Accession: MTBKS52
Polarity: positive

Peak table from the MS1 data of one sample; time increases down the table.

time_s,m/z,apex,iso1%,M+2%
585,114.964,8.9e0,-,-
585,128.954,6.6e1,-,-
585,184.989,2.4e1,-,-
585,213.892,7.1e0,-,-
587,304.876,8.0e0,-,-
587,114.017,5.1e0,-,-
587,126.972,8.3e0,-,-
587,102.499,5.1e0,-,-
588,944.358,3.0e0,-,-
589,141.967,6.2e1,-,-
590,154.992,2.5e1,-,-
591,183.088,5.6e1,-,-
591,140.984,1.3e1,-,-
591,313.264,1.2e1,-,-
591,417.253,1.1e1,-,-
592,101.510,8.1e0,-,-
592,153.998,7.1e0,-,-
593,130.970,6.0e1,-,-
593,113.015,1.9e1,-,-
595,117.939,1.3e1,-,-
595,241.892,2.2e1,-,-
595,114.074,8.1e0,-,-
596,128.958,7.0e1,-,-
596,303.883,1.3e1,-,-
596,102.092,1.3e1,-,-
596,186.961,5.3e1,-,-
596,467.274,2.3e1,-,-
596,171.998,1.3e1,-,-
597,111.980,2.0e1,-,-
598,115.970,2.1e1,-,-
598,387.188,1.2e1,-,-
598,110.523,6.5e0,-,-
599,275.888,5.1e0,-,-
600,110.020,4.2e1,-,-
600,102.512,4.1e0,-,-
601,446.263,8.1e1,-,-
601,100.509,3.1e1,-,-
601,114.980,7.8e0,-,-
601,139.991,3.7e1,-,-
601,114.081,6.9e0,-,-
